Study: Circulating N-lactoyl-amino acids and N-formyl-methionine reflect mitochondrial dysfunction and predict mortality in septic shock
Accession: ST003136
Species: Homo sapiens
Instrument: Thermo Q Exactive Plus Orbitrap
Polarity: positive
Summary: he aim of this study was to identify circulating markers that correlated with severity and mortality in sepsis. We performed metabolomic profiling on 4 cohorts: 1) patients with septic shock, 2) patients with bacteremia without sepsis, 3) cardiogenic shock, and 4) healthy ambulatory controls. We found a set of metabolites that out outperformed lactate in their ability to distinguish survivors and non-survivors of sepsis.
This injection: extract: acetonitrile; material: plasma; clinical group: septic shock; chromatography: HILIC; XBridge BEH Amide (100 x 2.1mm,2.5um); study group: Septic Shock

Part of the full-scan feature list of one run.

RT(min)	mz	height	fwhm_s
1.89	198.033	2.3e5	11
1.89	227.060	2.1e5	14
1.89	126.091	1.8e5	5
1.89	178.090	1.2e5	8
1.89	186.058	9.6e4	13
1.89	125.004	7.7e4	19
1.89	155.107	6.3e4	14
1.89	358.295	5.9e4	8
1.89	466.329	5.7e4	23
1.91	267.052	4.5e5	11
1.91	173.071	1.6e5	26
1.91	190.090	1.3e5	11
1.91	283.175	6.0e4	6
1.93	562.327	9.9e4	11
1.93	142.086	7.3e4	32
1.93	283.026	6.8e4	11
1.93	244.052	6.5e4	38
1.93	188.128	4.8e4	8
1.93	904.828	4.8e4	7
1.93	873.774	4.5e4	11
1.93	590.322	4.2e4	6
1.95	199.144	1.4e5	13
1.95	344.228	1.2e5	17
1.95	154.086	8.8e4	19
1.95	576.223	6.6e4	10
1.95	798.540	6.0e4	17
1.95	561.315	5.0e4	6
1.97	98.060	3.1e5	5
1.97	200.103	2.9e5	13
1.97	239.149	2.3e5	13
1.97	161.018	1.4e5	13
1.97	158.060	1.2e5	29
1.97	352.165	1.2e5	30
1.97	849.772	1.1e5	20
1.97	256.175	1.0e5	11
1.97	184.170	7.3e4	8
1.97	296.135	5.5e4	12
1.97	298.097	5.4e4	16
1.97	214.064	5.3e4	11
1.97	149.071	5.0e4	13
1.99	195.123	4.3e5	13
1.99	165.063	3.6e5	12
1.99	874.785	1.8e5	29
1.99	300.202	1.4e5	16
1.99	185.112	1.3e5	16
1.99	388.254	1.1e5	18
1.99	89.060	7.2e4	13
1.99	236.186	7.0e4	10
1.99	900.800	6.3e4	28
1.99	396.239	5.7e4	12
1.99	878.808	5.5e4	11
1.99	97.076	5.5e4	25
1.99	133.086	5.5e4	7
1.99	117.102	5.3e4	6
2.01	185.137	7.6e5	12
2.01	223.084	7.1e5	13
2.01	127.095	6.6e5	6
2.01	188.139	5.7e5	11
2.01	201.135	5.3e5	12
2.01	185.100	1.5e5	13
2.01	168.123	1.4e5	12
2.01	101.071	1.4e5	14
2.01	369.250	1.2e5	11
2.01	144.982	1.2e5	20
2.01	432.280	7.8e4	17
2.01	109.076	7.6e4	11
2.01	181.037	6.8e4	11
2.01	160.108	6.2e4	5
2.01	183.762	6.2e4	8
2.01	76.076	5.3e4	8
2.03	230.186	1.1e6	13
2.03	185.120	8.6e5	14
2.03	185.117	2.8e5	16
2.03	258.217	2.3e5	13
2.03	206.139	2.1e5	12
2.03	876.800	1.6e5	42
2.03	391.231	1.6e5	12
2.03	171.113	1.0e5	14
2.03	173.078	8.2e4	12
2.03	144.079	8.0e4	11
2.03	349.185	6.4e4	8
2.03	674.531	6.1e4	5
2.05	151.096	5.9e5	12
2.05	80.049	5.0e5	12
2.05	98.060	4.2e5	10
2.05	172.097	7.3e4	20
2.05	186.510	5.9e4	11
2.05	168.066	4.2e4	8
2.05	196.154	4.1e4	5
2.07	186.126	9.2e5	13
2.07	904.590	3.4e5	11
2.07	627.534	2.1e5	10
2.07	258.066	1.6e5	14
2.07	337.142	1.2e5	35
2.07	887.563	9.4e4	13
2.07	476.306	7.8e4	19
2.07	335.171	7.5e4	7
2.07	147.055	7.1e4	37
2.07	173.129	6.1e4	13
2.07	486.123	5.3e4	22
